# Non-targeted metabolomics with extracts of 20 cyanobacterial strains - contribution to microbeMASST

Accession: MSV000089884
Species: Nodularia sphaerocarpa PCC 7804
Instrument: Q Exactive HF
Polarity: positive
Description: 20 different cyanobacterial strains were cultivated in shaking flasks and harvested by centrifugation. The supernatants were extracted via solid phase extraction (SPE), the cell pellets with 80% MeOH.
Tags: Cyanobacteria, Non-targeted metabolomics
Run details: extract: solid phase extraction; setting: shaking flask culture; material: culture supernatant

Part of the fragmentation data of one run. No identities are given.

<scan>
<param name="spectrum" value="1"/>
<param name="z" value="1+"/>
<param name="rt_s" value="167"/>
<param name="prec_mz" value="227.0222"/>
<mz_array>83.0858 86.0968 114.0913 132.9158 210.9892</mz_array>
<intensity_array>56 100 61 42 52</intensity_array>
</scan>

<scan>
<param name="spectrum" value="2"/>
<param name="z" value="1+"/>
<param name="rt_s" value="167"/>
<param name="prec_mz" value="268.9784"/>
<mz_array>61.2893 64.5368 75.9030 105.1949 124.7079 146.0155 268.9775</mz_array>
<intensity_array>3 3 3 3 3 3 100</intensity_array>
</scan>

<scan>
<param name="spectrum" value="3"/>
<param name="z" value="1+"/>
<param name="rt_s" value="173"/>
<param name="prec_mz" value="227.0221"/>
<mz_array>69.0705 79.0552 83.0863 86.0971 90.9769 216.8904 220.1948</mz_array>
<intensity_array>47 51 47 80 58 57 100</intensity_array>
</scan>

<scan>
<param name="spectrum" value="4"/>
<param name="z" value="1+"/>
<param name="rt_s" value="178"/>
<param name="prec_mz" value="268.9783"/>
<mz_array>65.2260 94.4507 101.7149 146.8220 222.4471 268.9778</mz_array>
<intensity_array>3 2 3 3 6 100</intensity_array>
</scan>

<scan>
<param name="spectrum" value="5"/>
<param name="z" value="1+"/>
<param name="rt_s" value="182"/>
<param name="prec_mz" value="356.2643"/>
<mz_array>57.0707 62.0101 63.9071 73.0474 74.0970 89.0604 91.0578 153.0576 206.8198 215.8405 224.1998 278.1237 286.0084</mz_array>
<intensity_array>7 3 3 11 100 4 20 4 5 3 5 4 9</intensity_array>
</scan>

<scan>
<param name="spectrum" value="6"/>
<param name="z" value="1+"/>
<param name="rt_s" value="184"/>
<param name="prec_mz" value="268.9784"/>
<mz_array>62.4729 84.1937 85.1499 222.4351 256.6115 268.9777</mz_array>
<intensity_array>3 2 3 4 3 100</intensity_array>
</scan>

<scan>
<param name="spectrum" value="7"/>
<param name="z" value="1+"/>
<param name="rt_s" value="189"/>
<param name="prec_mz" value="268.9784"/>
<mz_array>60.0483 81.9921 100.9344 216.8313 224.2018 247.9485 268.9781</mz_array>
<intensity_array>3 3 3 3 6 3 100</intensity_array>
</scan>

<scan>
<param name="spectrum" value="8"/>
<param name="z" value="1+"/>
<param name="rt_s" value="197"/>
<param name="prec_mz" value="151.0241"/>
<mz_array>52.0033 67.0547 73.0474 81.0703 91.0578 95.0494 95.0862 107.0858 109.0649 109.1015 117.9669 123.0809 128.0199 151.0243</mz_array>
<intensity_array>16 26 60 23 60 19 45 24 39 27 34 40 18 100</intensity_array>
</scan>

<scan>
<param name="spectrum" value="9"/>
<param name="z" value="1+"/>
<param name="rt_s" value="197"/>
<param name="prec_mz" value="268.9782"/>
<mz_array>92.9980 114.0913 115.0943 135.0722 143.1163 164.8527 224.1948 228.1782 268.9777</mz_array>
<intensity_array>4 7 4 3 3 3 5 14 100</intensity_array>
</scan>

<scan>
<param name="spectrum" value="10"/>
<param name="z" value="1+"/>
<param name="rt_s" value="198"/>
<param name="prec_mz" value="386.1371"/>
<mz_array>154.1469 158.0724 186.0217 223.1936 223.2142 227.0478 245.0581 297.1085 298.1226 339.3114 340.1319</mz_array>
<intensity_array>6 6 9 8 7 42 64 11 43 8 100</intensity_array>
</scan>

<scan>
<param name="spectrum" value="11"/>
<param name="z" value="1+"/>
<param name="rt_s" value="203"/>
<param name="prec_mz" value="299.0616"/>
<mz_array>79.9862 222.7822 281.0516 283.0305 285.0280 299.0615</mz_array>
<intensity_array>5 9 9 17 14 100</intensity_array>
</scan>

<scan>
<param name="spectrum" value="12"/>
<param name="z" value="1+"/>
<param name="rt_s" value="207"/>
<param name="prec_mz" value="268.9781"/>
<mz_array>70.9411 91.0651 214.2421 268.9781</mz_array>
<intensity_array>3 3 4 100</intensity_array>
</scan>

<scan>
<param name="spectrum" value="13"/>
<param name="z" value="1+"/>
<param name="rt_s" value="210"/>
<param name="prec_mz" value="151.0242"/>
<mz_array>67.0548 73.0475 81.0706 91.0578 95.0860 107.0857 109.0649 109.1013 123.0809 151.0245</mz_array>
<intensity_array>22 40 28 50 38 19 38 22 31 100</intensity_array>
</scan>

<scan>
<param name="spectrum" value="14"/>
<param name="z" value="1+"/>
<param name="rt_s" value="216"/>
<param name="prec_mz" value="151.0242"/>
<mz_array>73.0475 81.0702 91.0576 93.0367 95.0493 95.0860 105.0700 107.0857 109.0651 109.1014 116.9662 123.0809 151.0241</mz_array>
<intensity_array>55 37 55 26 30 50 40 25 46 38 28 45 100</intensity_array>
</scan>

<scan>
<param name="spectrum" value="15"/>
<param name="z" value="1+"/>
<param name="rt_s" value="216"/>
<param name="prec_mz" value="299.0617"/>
<mz_array>73.0475 115.0781 244.1490 283.0287 285.0276 299.0620</mz_array>
<intensity_array>5 4 4 15 10 100</intensity_array>
</scan>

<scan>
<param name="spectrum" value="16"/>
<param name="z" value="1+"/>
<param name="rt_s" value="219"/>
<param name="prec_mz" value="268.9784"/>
<mz_array>51.4626 74.2234 83.1336 95.7098 100.1441 101.8860 127.7952 268.9777</mz_array>
<intensity_array>4 3 4 3 3 4 3 100</intensity_array>
</scan>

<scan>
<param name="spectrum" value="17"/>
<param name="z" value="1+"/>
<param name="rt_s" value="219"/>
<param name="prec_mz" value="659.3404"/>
<mz_array>70.0661 86.0971 107.0496 112.0875 147.0813 190.0864 208.0981 216.1019 218.7838 226.0903 303.3430 304.1307 476.0895 557.4198 614.3155 642.3082 659.3407</mz_array>
<intensity_array>5 15 14 6 5 14 8 6 17 5 5 6 5 6 14 9 100</intensity_array>
</scan>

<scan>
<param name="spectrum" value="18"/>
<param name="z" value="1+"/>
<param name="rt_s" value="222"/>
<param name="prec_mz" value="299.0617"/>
<mz_array>73.0473 142.9882 217.9638 262.8040 281.0544 283.0305 285.0274 299.0614</mz_array>
<intensity_array>7 4 20 6 6 17 14 100</intensity_array>
</scan>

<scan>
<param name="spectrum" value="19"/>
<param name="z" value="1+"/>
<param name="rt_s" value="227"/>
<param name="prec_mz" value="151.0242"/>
<mz_array>67.0549 72.0628 73.0476 75.9615 81.0703 91.0573 95.0494 95.0862 99.0834 105.0703 107.0853 109.0650 109.1010 123.0807 127.8634 128.0187 133.0646 151.0241</mz_array>
<intensity_array>32 18 27 20 37 62 26 44 19 45 29 57 31 38 21 24 27 100</intensity_array>
</scan>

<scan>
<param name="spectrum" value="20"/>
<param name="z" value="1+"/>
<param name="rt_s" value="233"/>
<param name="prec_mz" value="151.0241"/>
<mz_array>63.8994 70.0163 73.0475 81.0704 91.0577 95.0858 105.0701 107.0860 109.0648 116.9663 123.0806 151.0245</mz_array>
<intensity_array>19 20 31 32 36 41 36 21 38 22 36 100</intensity_array>
</scan>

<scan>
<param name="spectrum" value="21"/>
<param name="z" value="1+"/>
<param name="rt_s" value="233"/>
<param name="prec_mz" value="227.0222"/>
<mz_array>69.0705 76.0590 84.0813 86.0968 114.0917 138.9320 155.8561 216.8914 227.0213</mz_array>
<intensity_array>32 22 23 68 27 23 31 37 100</intensity_array>
</scan>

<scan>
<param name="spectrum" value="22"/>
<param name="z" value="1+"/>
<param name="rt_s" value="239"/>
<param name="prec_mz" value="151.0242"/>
<mz_array>67.0550 67.9842 69.9130 73.0474 81.0702 91.0578 95.0496 95.0861 105.0701 109.0652 109.1016 116.9655 117.9660 123.0804 128.0200 151.0243</mz_array>
<intensity_array>48 22 28 44 40 63 33 62 26 52 35 24 42 40 23 100</intensity_array>
</scan>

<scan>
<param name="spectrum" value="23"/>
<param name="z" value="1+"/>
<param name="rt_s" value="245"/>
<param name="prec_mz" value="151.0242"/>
<mz_array>67.0546 73.0474 80.9342 81.0702 91.0579 93.0703 95.0098 95.0860 105.0705 109.0653 109.1016 117.9665 123.0809 128.0195 151.0245</mz_array>
<intensity_array>25 28 19 26 37 28 19 30 27 47 37 26 46 27 100</intensity_array>
</scan>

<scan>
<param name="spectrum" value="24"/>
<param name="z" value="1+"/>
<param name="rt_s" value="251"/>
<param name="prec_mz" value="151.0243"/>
<mz_array>67.0547 73.0472 81.0704 95.0856 105.0702 107.0863 109.0653 109.1014 123.0806 128.0199 151.0246</mz_array>
<intensity_array>33 40 80 48 26 30 77 53 46 42 100</intensity_array>
</scan>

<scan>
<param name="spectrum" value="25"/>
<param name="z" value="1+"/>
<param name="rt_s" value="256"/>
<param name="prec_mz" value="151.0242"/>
<mz_array>55.8915 73.0475 81.0703 91.0582 95.0860 105.0701 107.0863 109.0650 109.1014 113.9575 123.0809 128.0199 151.0244</mz_array>
<intensity_array>23 25 37 37 65 49 29 53 42 21 42 43 100</intensity_array>
</scan>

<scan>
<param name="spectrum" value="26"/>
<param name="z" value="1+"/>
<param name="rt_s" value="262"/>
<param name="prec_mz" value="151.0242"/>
<mz_array>55.0550 67.0548 73.0472 77.0120 81.0702 91.0576 93.0701 95.0491 95.0859 107.0856 109.0654 109.1015 116.9660 123.0807 123.1174 133.8741 151.0237</mz_array>
<intensity_array>25 29 25 23 49 41 36 24 48 41 29 61 22 53 31 20 100</intensity_array>
</scan>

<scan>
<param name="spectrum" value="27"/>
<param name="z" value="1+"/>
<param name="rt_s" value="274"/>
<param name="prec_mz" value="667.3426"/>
<mz_array>91.0578 117.1372 120.0531 144.0694 218.7499 218.7740 221.0626 303.3381 338.2163 359.0302 470.2743 485.2803 524.7124 524.8076 649.3271 667.3418</mz_array>
<intensity_array>6 5 5 6 10 12 6 6 42 7 22 8 5 6 14 100</intensity_array>
</scan>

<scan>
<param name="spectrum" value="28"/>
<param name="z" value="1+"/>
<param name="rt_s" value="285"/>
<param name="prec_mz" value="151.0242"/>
<mz_array>67.0547 73.0473 81.0706 93.0705 95.0859 105.0702 107.0860 109.0649 109.1014 117.9663 123.0804 151.0243</mz_array>
<intensity_array>45 69 61 28 54 39 40 69 70 42 80 100</intensity_array>
</scan>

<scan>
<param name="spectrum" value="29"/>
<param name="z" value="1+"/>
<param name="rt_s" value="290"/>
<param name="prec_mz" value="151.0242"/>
<mz_array>67.0547 73.0475 79.0543 81.0705 86.9195 91.0578 95.0860 105.0696 107.0860 109.0650 109.1013 117.9663 123.0804 144.0105 151.0243</mz_array>
<intensity_array>28 39 34 59 29 42 59 32 30 100 88 51 37 27 80</intensity_array>
</scan>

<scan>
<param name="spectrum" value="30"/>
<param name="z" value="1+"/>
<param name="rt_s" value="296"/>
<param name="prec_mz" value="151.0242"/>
<mz_array>73.0474 81.0703 91.0580 93.0706 95.0495 95.0862 105.0700 107.0858 109.0652 109.0847 109.1017 116.9668 117.9668 123.0812 123.1172 151.0239</mz_array>
<intensity_array>39 40 41 32 48 66 36 34 53 31 62 27 28 57 44 100</intensity_array>
</scan>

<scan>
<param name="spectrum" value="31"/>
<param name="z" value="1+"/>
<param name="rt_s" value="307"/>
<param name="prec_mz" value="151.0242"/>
<mz_array>75.0269 81.0704 91.0582 93.0703 95.0861 105.0700 107.0859 109.0651 109.1014 123.1173 151.0245</mz_array>
<intensity_array>23 49 25 27 40 26 36 31 38 38 100</intensity_array>
</scan>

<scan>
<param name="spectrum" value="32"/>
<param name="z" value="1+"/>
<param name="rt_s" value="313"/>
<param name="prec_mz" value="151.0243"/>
<mz_array>73.0475 81.0705 93.0706 95.0860 105.0702 107.0862 109.0650 109.1012 117.9663 123.0803 123.1167 128.0196 133.1007 151.0240</mz_array>
<intensity_array>23 55 26 55 32 32 79 42 32 34 24 28 26 100</intensity_array>
</scan>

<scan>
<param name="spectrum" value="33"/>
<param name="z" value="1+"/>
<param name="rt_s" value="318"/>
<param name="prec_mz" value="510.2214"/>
<mz_array>137.0743 181.0948 296.7336 313.1531 328.1601 346.1735 352.1150 510.2213</mz_array>
<intensity_array>2 3 2 13 3 4 19 100</intensity_array>
</scan>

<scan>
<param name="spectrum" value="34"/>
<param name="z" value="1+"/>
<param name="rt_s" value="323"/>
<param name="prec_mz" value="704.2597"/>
<mz_array>154.0865 166.0496 206.0820 237.1006 251.0807 265.0965 267.0817 267.1111 268.1206 281.0879 293.0917 294.0998 295.1078 299.1016 311.1022 312.1092 313.1184 321.0857 339.0969 353.1139 371.0685 371.1236 372.1313 404.3960 466.1960 494.1921 526.2170 625.1614</mz_array>
<intensity_array>5 3 2 2 2 6 2 7 2 2 13 4 16 3 20 14 17 7 20 7 2 100 4 2 5 4 3 2</intensity_array>
</scan>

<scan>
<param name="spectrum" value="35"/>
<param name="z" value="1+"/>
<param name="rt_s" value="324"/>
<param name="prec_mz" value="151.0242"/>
<mz_array>67.0545 81.0705 91.0573 93.0703 95.0497 95.0859 105.0705 107.0863 109.0651 117.9661 123.1168 128.0201 151.0245</mz_array>
<intensity_array>19 43 16 24 27 35 25 18 32 18 20 18 100</intensity_array>
</scan>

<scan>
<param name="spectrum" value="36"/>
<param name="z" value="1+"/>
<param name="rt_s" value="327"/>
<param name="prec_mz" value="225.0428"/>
<mz_array>79.0927 113.0598 130.9216 225.0425</mz_array>
<intensity_array>2 3 3 100</intensity_array>
</scan>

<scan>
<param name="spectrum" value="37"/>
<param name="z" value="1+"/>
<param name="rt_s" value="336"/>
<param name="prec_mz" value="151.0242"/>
<mz_array>73.0470 81.0705 91.0579 95.0861 105.0704 109.0648 109.1018 111.8808 117.9661 123.0809 123.1171 128.0196 133.1019 151.0246</mz_array>
<intensity_array>19 51 29 40 39 28 40 21 21 31 24 38 22 100</intensity_array>
</scan>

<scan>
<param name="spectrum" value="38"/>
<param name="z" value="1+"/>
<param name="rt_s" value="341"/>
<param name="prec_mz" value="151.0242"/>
<mz_array>67.0549 78.9324 81.0705 93.0703 95.0863 105.0700 109.0649 109.1017 123.0804 123.1166 128.0193 151.0244</mz_array>
<intensity_array>30 22 71 35 36 30 66 55 34 45 31 100</intensity_array>
</scan>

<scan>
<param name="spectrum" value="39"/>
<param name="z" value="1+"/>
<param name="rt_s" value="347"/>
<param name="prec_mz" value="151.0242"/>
<mz_array>51.0798 67.0549 74.0154 81.0705 93.0705 95.0495 95.0860 105.0704 109.0648 109.1015 113.0705 123.0805 151.0248</mz_array>
<intensity_array>27 41 25 75 29 36 65 46 65 50 26 52 100</intensity_array>
</scan>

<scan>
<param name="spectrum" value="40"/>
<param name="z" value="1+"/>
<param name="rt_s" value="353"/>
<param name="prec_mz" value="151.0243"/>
<mz_array>67.0547 70.0698 81.0706 91.0574 95.0858 107.0858 109.0649 109.1012 123.0805 151.0244</mz_array>
<intensity_array>33 18 51 19 44 40 58 43 69 100</intensity_array>
</scan>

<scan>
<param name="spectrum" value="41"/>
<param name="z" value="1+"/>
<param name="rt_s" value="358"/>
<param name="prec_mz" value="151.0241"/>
<mz_array>67.0550 81.0706 93.0707 95.0494 95.0860 105.0703 107.0860 109.0652 109.1014 123.0807 123.1172 151.0235</mz_array>
<intensity_array>30 52 32 27 52 48 21 52 45 62 41 100</intensity_array>
</scan>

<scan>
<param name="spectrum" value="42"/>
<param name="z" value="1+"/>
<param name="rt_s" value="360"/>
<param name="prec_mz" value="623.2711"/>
<mz_array>138.0915 214.1226 229.1336 240.1027 243.1138 257.1284 258.1125 259.1444 285.1229 303.1338 303.3412</mz_array>
<intensity_array>1 1 10 1 1 100 1 5 11 48 2</intensity_array>
</scan>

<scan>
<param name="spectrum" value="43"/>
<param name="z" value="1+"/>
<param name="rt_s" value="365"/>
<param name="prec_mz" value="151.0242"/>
<mz_array>67.0546 73.0475 81.0707 91.0549 93.0703 95.0498 95.0858 105.0704 107.0858 109.0651 109.1015 118.8392 123.0808 123.1164 128.0191 130.1247 151.0244</mz_array>
<intensity_array>20 19 35 18 38 24 46 28 30 47 29 17 33 19 31 17 100</intensity_array>
</scan>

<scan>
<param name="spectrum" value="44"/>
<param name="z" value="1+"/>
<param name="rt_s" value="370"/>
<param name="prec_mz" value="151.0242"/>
<mz_array>67.0550 81.0704 95.0858 105.0700 109.0650 109.1011 123.0808 128.0207 133.0645 151.0247</mz_array>
<intensity_array>36 80 58 43 58 49 55 43 28 100</intensity_array>
</scan>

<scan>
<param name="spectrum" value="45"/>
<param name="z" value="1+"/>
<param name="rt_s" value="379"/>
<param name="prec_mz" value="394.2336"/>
<mz_array>57.0706 58.0824 74.0970 219.0454 229.1334 230.2410 257.1290 258.1123 285.1237 286.1089 303.1332 304.1176 343.7235</mz_array>
<intensity_array>10 1 100 4 2 1 12 7 1 2 8 17 1</intensity_array>
</scan>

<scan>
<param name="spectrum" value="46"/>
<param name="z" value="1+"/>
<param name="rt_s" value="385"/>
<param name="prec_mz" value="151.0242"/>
<mz_array>81.0704 89.9292 93.0177 93.0705 95.0859 105.0703 107.0862 109.0656 109.1018 123.0809 123.1168 128.0202 133.1013 151.0246</mz_array>
<intensity_array>58 25 26 45 64 64 50 52 37 39 41 43 40 100</intensity_array>
</scan>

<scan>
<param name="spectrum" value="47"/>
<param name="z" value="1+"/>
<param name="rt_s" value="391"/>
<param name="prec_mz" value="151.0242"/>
<mz_array>51.0073 69.0699 74.9815 79.0552 81.0704 93.0550 93.0704 95.0490 95.0857 105.0698 107.0857 109.0650 109.1009 123.0805 144.1849 151.0244</mz_array>
<intensity_array>26 28 28 31 54 45 33 29 62 52 33 70 67 62 28 100</intensity_array>
</scan>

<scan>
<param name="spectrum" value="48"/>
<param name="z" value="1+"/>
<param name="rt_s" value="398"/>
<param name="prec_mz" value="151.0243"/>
<mz_array>68.0174 73.0474 81.0704 91.0545 93.0703 95.0858 105.0702 107.0854 109.0649 109.1012 123.0811 128.0193 151.0243</mz_array>
<intensity_array>22 23 62 28 27 50 36 31 60 34 41 36 100</intensity_array>
</scan>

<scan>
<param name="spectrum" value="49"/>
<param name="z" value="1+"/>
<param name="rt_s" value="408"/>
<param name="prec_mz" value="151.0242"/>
<mz_array>67.0551 81.0704 91.0546 93.0371 93.0705 95.0858 105.0707 109.0650 109.1019 123.0806 128.0195 129.8255 133.0653 133.1018 151.0245</mz_array>
<intensity_array>29 46 32 23 49 67 25 45 41 53 49 21 28 28 100</intensity_array>
</scan>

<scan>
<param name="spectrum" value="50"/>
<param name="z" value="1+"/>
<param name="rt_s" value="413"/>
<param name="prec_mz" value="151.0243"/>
<mz_array>73.0470 81.0702 91.0544 93.0703 95.0859 105.0699 109.0649 109.1011 117.9666 123.0802 123.1171 128.0191 133.1011 151.0241</mz_array>
<intensity_array>23 52 29 58 63 41 65 52 28 39 44 33 31 100</intensity_array>
</scan>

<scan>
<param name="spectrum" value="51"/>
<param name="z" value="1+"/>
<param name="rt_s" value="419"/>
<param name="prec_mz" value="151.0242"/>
<mz_array>67.0548 81.0703 93.0704 95.0497 95.0862 100.0248 105.0696 107.0859 109.0648 109.1015 121.1015 123.0808 123.1165 128.0195 133.1009 151.0243</mz_array>
<intensity_array>35 74 49 49 44 45 46 71 84 100 37 80 54 45 63 99</intensity_array>
</scan>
